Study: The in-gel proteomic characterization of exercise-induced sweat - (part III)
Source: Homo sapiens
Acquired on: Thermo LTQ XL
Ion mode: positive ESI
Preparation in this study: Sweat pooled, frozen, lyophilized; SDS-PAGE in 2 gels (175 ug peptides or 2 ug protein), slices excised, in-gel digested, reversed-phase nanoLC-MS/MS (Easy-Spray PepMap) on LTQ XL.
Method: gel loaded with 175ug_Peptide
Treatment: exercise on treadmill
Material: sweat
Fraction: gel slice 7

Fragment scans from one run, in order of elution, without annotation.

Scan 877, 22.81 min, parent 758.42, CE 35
740.54; 100
741.47; 94
513.47; 64
739.66; 49
714.51; 43
698.52; 20
514.51; 19
643.75; 18
721.92; 18
723.47; 15
497.41; 13
722.63; 12
480.34; 12
680.45; 12
566.35; 12
696.56; 12
644.82; 11
697.76; 10

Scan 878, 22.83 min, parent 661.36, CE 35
643.46; 100
644.35; 59
642.81; 39
617.55; 29
626.50; 15
546.93; 13
359.19; 11
627.39; 10
640.81; 10
616.61; 9
624.87; 9
472.22; 9
582.36; 8
625.69; 7
489.48; 6
262.20; 5
376.23; 5
651.23; 5

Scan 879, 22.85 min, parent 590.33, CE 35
546.33; 100
572.44; 82
573.34; 64
571.80; 41
359.14; 24
555.26; 22
554.11; 20
475.94; 15
581.01; 15
560.47; 13
556.39; 13
495.77; 11
511.01; 9
571.17; 9
529.28; 9
553.30; 9
567.93; 8
537.37; 7

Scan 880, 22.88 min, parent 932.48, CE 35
914.57; 100
902.51; 52
915.48; 48
913.81; 34
888.59; 31
758.52; 24
817.63; 19
741.22; 18
896.40; 17
827.37; 15
884.64; 14
897.50; 12
521.31; 11
698.46; 10
887.81; 10
885.67; 10
584.07; 6
879.64; 6

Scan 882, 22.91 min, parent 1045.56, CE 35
1027.65; 100
1028.67; 34
1015.78; 33
1001.60; 32
758.55; 19
997.68; 10
845.42; 10
1009.60; 10
1010.52; 9
521.25; 8
741.50; 8
983.67; 8
698.41; 6
1015.12; 6
827.64; 5
1026.83; 4
828.59; 4

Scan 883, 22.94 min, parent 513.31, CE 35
496.19; 100
495.14; 95
339.26; 32
311.15; 29
174.98; 28
268.06; 27
453.44; 25
504.15; 23
479.51; 16
476.86; 14
494.13; 14
356.21; 13
478.65; 11
418.91; 10
504.86; 9
155.13; 9
338.49; 9
381.34; 8

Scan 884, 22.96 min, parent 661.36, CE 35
643.52; 100
642.79; 58
644.44; 56
617.39; 34
546.86; 23
626.26; 21
625.20; 13
640.87; 13
582.23; 13
631.20; 13
472.38; 12
359.06; 12
627.37; 10
616.73; 8
566.74; 8
599.59; 8
489.25; 7
583.37; 6

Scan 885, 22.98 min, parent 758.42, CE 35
740.29; 100
741.40; 62
513.32; 45
714.36; 22
698.49; 15
721.70; 13
722.58; 13
643.98; 12
514.38; 11
590.49; 9
748.60; 8
480.31; 7
737.94; 7
728.44; 7
566.53; 6
723.60; 6
567.37; 6
661.64; 6

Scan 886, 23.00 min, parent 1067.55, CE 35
911.49; 100
1049.59; 55
1023.57; 45
893.50; 16
1007.59; 14
1037.64; 14
867.67; 11
1048.63; 7
881.48; 6
1050.75; 5
1019.54; 5
1005.63; 4

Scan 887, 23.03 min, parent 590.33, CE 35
572.24; 100
546.31; 73
573.23; 61
571.41; 24
555.31; 17
581.02; 16
553.77; 16
476.04; 14
359.33; 13
556.47; 12
495.98; 12
570.25; 9
544.96; 9
560.56; 8
554.56; 8
529.33; 8
475.27; 7
342.17; 7

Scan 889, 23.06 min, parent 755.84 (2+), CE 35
1098.56; 100
738.55; 45
1236.49; 40
737.92; 39
682.78; 38
1099.52; 34
683.44; 31
737.29; 31
678.83; 28
396.23; 28
1007.44; 27
413.23; 26
841.49; 25
936.38; 25
575.44; 25
1165.51; 24
549.89; 24
673.92; 24

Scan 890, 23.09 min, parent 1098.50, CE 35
952.47; 100
1080.52; 62
824.53; 55
753.42; 48
841.49; 28
823.91; 25
735.26; 22
970.35; 21
595.24; 18
1081.55; 18
806.38; 17
934.41; 17
682.30; 16
575.36; 14
664.36; 12
1079.41; 11
524.31; 9
704.46; 9

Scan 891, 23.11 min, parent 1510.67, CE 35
1492.63; 100
1364.51; 71
1236.63; 53
1382.70; 43
1165.48; 41
1098.55; 40
1493.65; 30
1474.62; 27
936.46; 26
1007.51; 22
1356.69; 16
1147.45; 15
807.49; 13
1346.50; 13
952.41; 12
1094.54; 12
824.39; 11
1475.58; 10

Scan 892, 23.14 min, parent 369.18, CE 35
341.20; 100
298.09; 88
351.09; 78
227.17; 49
201.16; 45
350.24; 41
300.11; 20
280.06; 19
340.59; 17
351.98; 15
169.16; 14
272.17; 11
333.05; 8
325.29; 7
323.21; 6
259.38; 6
168.55; 6
252.09; 5

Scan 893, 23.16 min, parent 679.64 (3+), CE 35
755.86; 100
906.16; 73
756.52; 43
835.19; 41
870.70; 32
791.64; 28
660.83; 21
550.01; 18
662.26; 12
970.67; 12
661.47; 10
438.14; 9
509.12; 9
298.07; 9
565.05; 8
527.24; 7
635.20; 7
1098.52; 6

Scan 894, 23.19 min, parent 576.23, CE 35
558.32; 100
557.55; 55
298.15; 34
540.20; 26
413.28; 25
548.12; 25
461.23; 18
567.40; 17
429.08; 17
487.13; 16
531.26; 15
556.93; 14
532.30; 14
513.33; 14
504.30; 14
411.19; 13
545.86; 13
555.79; 12

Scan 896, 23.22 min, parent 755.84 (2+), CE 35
1098.55; 100
737.83; 72
682.82; 47
738.46; 45
1099.56; 39
396.29; 34
1236.64; 33
683.50; 32
736.87; 30
678.79; 26
549.89; 26
841.49; 26
413.26; 24
704.31; 24
504.36; 23
575.39; 23
936.31; 23
618.97; 23

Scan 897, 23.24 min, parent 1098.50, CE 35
952.34; 100
1080.41; 88
824.34; 78
753.35; 48
841.39; 39
1081.48; 30
934.41; 25
735.31; 24
970.35; 20
1079.45; 20
682.38; 17
575.34; 16
806.45; 16
1054.40; 16
595.26; 15
823.57; 15
1068.52; 12
664.35; 12

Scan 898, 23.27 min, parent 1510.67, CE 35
1492.79; 100
1364.62; 80
1382.60; 70
1236.66; 63
1165.55; 34
1474.79; 33
1493.71; 32
936.35; 31
1007.49; 28
1098.57; 24
1356.69; 17
1363.84; 16
1147.51; 15
1492.03; 14
1218.57; 14
1235.91; 13
1094.56; 13
824.47; 13

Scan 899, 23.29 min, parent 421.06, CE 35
210.06; 100
402.98; 46
404.00; 43
402.21; 11
377.04; 9
385.10; 4
349.05; 4

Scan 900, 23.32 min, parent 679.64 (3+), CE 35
756.11; 100
906.72; 35
905.95; 29
662.05; 23
835.01; 20
870.72; 18
835.68; 17
757.08; 16
661.17; 15
791.43; 13
792.13; 12
550.13; 10
509.25; 8
565.95; 6
659.22; 5
438.07; 5
298.11; 5
782.81; 5

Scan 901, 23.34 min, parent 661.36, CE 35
642.92; 100
643.58; 79
644.45; 61
617.34; 41
546.85; 28
626.15; 24
640.94; 22
599.30; 15
624.93; 15
641.93; 13
568.07; 13
567.07; 12
582.50; 11
564.68; 9
624.32; 8
627.39; 8
524.91; 8
631.30; 7

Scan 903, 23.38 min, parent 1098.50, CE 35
824.43; 100
1080.49; 85
952.49; 81
753.40; 64
1079.71; 47
1081.35; 38
970.45; 36
841.55; 35
1024.35; 28
735.33; 28
1054.46; 24
806.46; 23
823.76; 23
575.37; 20
934.44; 19
682.46; 17
595.20; 17
951.88; 16

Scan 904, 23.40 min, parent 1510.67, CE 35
1492.65; 100
1364.57; 76
1236.47; 52
1382.67; 43
1098.49; 38
1474.61; 34
936.48; 31
1165.50; 30
1493.77; 27
1356.74; 25
1007.40; 23
1094.43; 19
1419.66; 16
1147.76; 16
807.37; 15
1346.59; 14
841.61; 14
1080.58; 11

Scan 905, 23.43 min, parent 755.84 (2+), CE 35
738.11; 100
1098.52; 72
682.98; 60
737.14; 54
395.96; 32
1099.64; 32
641.78; 31
640.89; 29
679.12; 29
1236.60; 28
670.12; 27
704.40; 22
936.42; 22
691.88; 21
575.40; 20
707.39; 20
841.47; 20
413.22; 20

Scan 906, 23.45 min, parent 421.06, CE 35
210.03; 100
403.01; 47
403.99; 42
402.27; 13
377.07; 9
384.98; 6
326.99; 5

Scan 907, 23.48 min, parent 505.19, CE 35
487.10; 100
484.96; 52
227.04; 37
486.38; 34
488.03; 32
342.15; 27
477.17; 24
390.15; 20
459.23; 16
496.04; 15
460.67; 14
468.75; 13
433.19; 13
346.26; 12
428.98; 10
410.88; 10
258.17; 10
473.05; 9

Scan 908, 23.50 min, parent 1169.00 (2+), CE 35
1029.85; 100
1021.16; 31
1150.97; 31
1532.67; 12
1150.20; 8
917.01; 8
1123.73; 7
1012.13; 7
1096.04; 6
1030.76; 6
1151.94; 5
1510.79; 4

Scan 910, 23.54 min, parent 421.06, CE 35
209.95; 100
403.08; 43
404.11; 34
402.32; 15
376.97; 10
326.94; 6

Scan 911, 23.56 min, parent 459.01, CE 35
383.06; 100
441.04; 49
339.03; 47
352.12; 43
442.01; 39
440.27; 26
250.08; 15
422.92; 13
382.41; 13
364.90; 12
330.90; 9
426.89; 7
458.89; 6
412.82; 5
401.02; 5
415.09; 5
344.94; 5
348.90; 5

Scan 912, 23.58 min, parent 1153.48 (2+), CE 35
1014.82; 100
1501.63; 85
1005.69; 42
1502.67; 38
1135.33; 36
1136.12; 32
1089.38; 24
787.32; 17
1090.55; 15
805.56; 14
1572.82; 12
1137.27; 11
901.87; 10
1071.36; 10
1117.36; 9
1660.60; 9
1659.45; 8
504.30; 8

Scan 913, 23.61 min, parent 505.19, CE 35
487.01; 100
485.03; 48
227.01; 22
488.12; 20
477.19; 20
468.99; 13
390.10; 13
342.19; 12
486.13; 11
346.23; 11
489.41; 11
428.99; 11
460.96; 10
410.92; 10
460.16; 9
495.46; 8
459.09; 8
391.01; 8

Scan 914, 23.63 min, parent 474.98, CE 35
458.07; 100
457.15; 57
266.00; 21
456.42; 17
296.01; 12
297.91; 10
438.88; 7
430.93; 7
295.35; 7
381.07; 6
338.97; 6
474.89; 5
455.05; 5
439.88; 5
465.95; 5
429.96; 5
398.82; 4
263.88; 4

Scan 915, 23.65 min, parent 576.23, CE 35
558.00; 100
539.88; 36
558.95; 30
298.24; 28
530.01; 20
557.12; 18
462.02; 18
531.09; 15
413.29; 14
548.26; 14
532.17; 11
540.89; 11
566.70; 11
504.07; 10
226.95; 10
544.10; 10
460.98; 9
481.75; 9

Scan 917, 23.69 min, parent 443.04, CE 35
265.94; 100
426.02; 50
199.97; 31
264.91; 28
425.03; 21
323.05; 15
336.05; 13
232.01; 9
424.06; 8
156.02; 7
409.91; 5

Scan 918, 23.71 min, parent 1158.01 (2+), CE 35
1019.20; 100
1510.63; 41
1511.65; 26
1010.27; 17
1140.45; 10
805.31; 8
1098.76; 8
905.79; 6
1020.07; 6
1139.45; 5
1138.34; 5
1001.34; 5
1668.74; 4
756.03; 4

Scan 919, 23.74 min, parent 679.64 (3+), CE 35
661.96; 100
756.70; 64
755.86; 38
906.05; 35
906.81; 25
835.06; 23
661.11; 23
643.98; 21
565.98; 20
791.58; 19
870.55; 17
670.34; 13
659.27; 11
634.05; 10
635.10; 10
663.32; 9
660.08; 9
550.64; 9

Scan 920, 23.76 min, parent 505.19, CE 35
486.97; 100
484.98; 42
488.06; 27
227.12; 20
468.99; 15
342.19; 13
461.15; 13
486.08; 12
477.26; 10
410.94; 10
346.16; 10
495.55; 9
390.14; 8
459.11; 8
428.84; 7
443.01; 7
504.82; 6
433.23; 6

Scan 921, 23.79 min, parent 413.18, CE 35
396.12; 100
395.11; 70
394.48; 23
324.11; 16
298.04; 9
378.10; 9
316.20; 9
376.96; 8
412.83; 8
213.10; 7
341.17; 7
342.03; 6
259.00; 6
299.15; 6
393.05; 6
368.78; 5
318.83; 5
242.22; 5

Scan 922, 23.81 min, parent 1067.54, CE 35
911.49; 100
1049.49; 56
1023.65; 36
1037.41; 21
893.46; 13
867.56; 13
1007.63; 10
1050.49; 10
1005.50; 9
1048.40; 9
1031.55; 8
952.55; 7
1030.56; 6
823.65; 4

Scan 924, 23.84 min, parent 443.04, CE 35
266.01; 100
426.08; 44
199.98; 32
264.96; 28
425.09; 22
323.15; 14
336.10; 12
232.06; 8
424.08; 8
409.94; 6
155.91; 5
234.01; 5

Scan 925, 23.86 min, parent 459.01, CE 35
382.97; 100
338.98; 45
441.05; 42
442.07; 33
352.07; 32
440.29; 20
331.11; 11
364.81; 9
426.94; 9
250.06; 9
414.94; 7
422.87; 6
425.99; 5
413.17; 5

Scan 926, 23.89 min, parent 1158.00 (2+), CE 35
1019.28; 100
1510.62; 36
1010.26; 22
1511.61; 20
1098.54; 13
1140.07; 12
1043.89; 6
1020.19; 6
787.23; 5
1122.15; 5
1018.56; 5
1011.10; 5
905.83; 5
1581.42; 5
906.51; 4
805.37; 4
1099.60; 4

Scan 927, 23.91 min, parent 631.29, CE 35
612.86; 100
516.89; 35
595.01; 33
359.32; 20
610.95; 19
611.94; 18
592.98; 13
587.24; 13
613.69; 12
386.18; 12
585.21; 12
537.17; 11
569.40; 10
586.39; 9
598.87; 9
559.13; 9
601.13; 8
518.00; 8

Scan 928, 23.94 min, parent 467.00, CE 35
450.02; 100
449.17; 55
431.01; 20
448.19; 17
447.03; 8
395.03; 6
372.90; 4

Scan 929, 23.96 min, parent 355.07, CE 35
266.99; 100
336.99; 54
336.33; 12
338.10; 11
284.99; 9
354.90; 6
266.26; 6
270.09; 6
284.34; 5
319.08; 5
269.08; 4
311.12; 4

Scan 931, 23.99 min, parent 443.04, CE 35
266.01; 100
426.02; 50
265.04; 39
199.94; 33
425.06; 25
323.12; 17
424.27; 13
336.02; 11
231.94; 10
409.95; 8
156.02; 5

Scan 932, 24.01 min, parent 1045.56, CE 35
1027.59; 100
1028.65; 51
1001.64; 36
1015.60; 34
1026.87; 17
1009.40; 15
997.48; 13
1010.62; 12
758.60; 11
930.60; 11
698.43; 7
521.22; 7
998.57; 7
741.46; 6
1024.53; 6
992.54; 5
984.79; 5
983.02; 5

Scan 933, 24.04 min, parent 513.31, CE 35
495.16; 100
496.27; 69
339.27; 26
494.23; 19
268.19; 19
175.11; 18
453.44; 18
311.17; 17
476.82; 16
492.95; 15
479.17; 15
418.82; 11
478.05; 10
467.18; 9
503.99; 9
474.95; 9
468.32; 8
338.51; 8

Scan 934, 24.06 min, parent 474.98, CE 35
458.03; 100
457.11; 75
265.99; 21
295.88; 19
456.25; 19
297.99; 14
438.93; 12
430.90; 9
474.60; 7
429.98; 6
442.91; 5
381.06; 4

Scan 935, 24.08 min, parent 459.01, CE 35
382.95; 100
440.91; 53
339.12; 36
441.98; 31
352.16; 24
364.96; 11
427.03; 9
440.13; 9
250.17; 8
400.96; 7
331.01; 7
338.33; 7
423.18; 7
426.36; 6
414.93; 5

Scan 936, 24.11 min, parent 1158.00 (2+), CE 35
1019.19; 100
1510.67; 29
1511.77; 20
1140.41; 10
1010.33; 10
906.08; 6
1020.34; 6
756.21; 5
1668.96; 5
1581.68; 4

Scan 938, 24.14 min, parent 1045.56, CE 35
1027.52; 100
1015.70; 28
1001.52; 28
1028.63; 26
758.57; 16
1009.85; 15
1026.46; 10
741.48; 9
997.79; 7
1008.89; 7
845.53; 7
980.48; 7
930.79; 7
521.09; 6
991.98; 6
1010.71; 5
1014.25; 5
652.25; 5

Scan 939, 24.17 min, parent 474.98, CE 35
458.01; 100
457.19; 75
456.32; 36
266.00; 25
295.93; 16
297.91; 13
439.01; 12
429.90; 10
431.00; 9
381.09; 8
360.96; 5
296.85; 5
455.04; 4
338.01; 4
438.22; 4
263.50; 4

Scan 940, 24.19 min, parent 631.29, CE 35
613.01; 100
594.85; 41
516.88; 37
612.30; 33
614.00; 27
359.27; 26
610.92; 24
386.18; 15
586.90; 15
537.01; 12
586.28; 12
598.97; 10
494.81; 10
587.69; 9
600.41; 9
229.30; 9
517.99; 9
584.74; 9

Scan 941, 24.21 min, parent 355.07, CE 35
267.06; 100
337.01; 48
284.89; 13
336.36; 10
338.00; 10
270.11; 6
339.06; 5
354.89; 5
326.92; 4
311.02; 4
318.92; 4

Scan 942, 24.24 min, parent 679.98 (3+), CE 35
661.97; 100
756.15; 44
643.97; 26
565.94; 24
660.91; 22
906.05; 21
647.78; 13
641.98; 11
635.35; 10
585.88; 10
633.82; 10
659.83; 9
670.16; 9
636.34; 9
565.17; 9
663.18; 9
658.85; 8
643.19; 7

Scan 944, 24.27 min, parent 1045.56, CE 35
1027.61; 100
1028.61; 45
1015.63; 41
1026.88; 36
1001.40; 32
1009.54; 17
758.47; 15
1008.73; 13
997.47; 12
985.43; 11
741.46; 10
1010.58; 9
930.64; 9
521.22; 9
845.50; 8
698.30; 7
1024.99; 6
981.76; 6

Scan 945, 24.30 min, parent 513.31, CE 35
495.18; 100
496.31; 64
339.19; 21
494.25; 19
311.10; 19
453.32; 16
175.04; 15
268.08; 12
476.95; 12
418.77; 11
479.23; 11
493.10; 10
469.08; 10
399.32; 9
478.09; 8
451.22; 7
398.61; 7
468.31; 7

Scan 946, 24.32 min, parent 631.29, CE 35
613.09; 100
595.00; 23
516.94; 19
385.96; 15
610.97; 14
359.31; 14
586.63; 13
612.09; 10
598.87; 7
587.69; 7
599.99; 6
229.13; 6
515.37; 6
534.47; 5
595.93; 5
557.09; 5
614.47; 5
518.05; 5
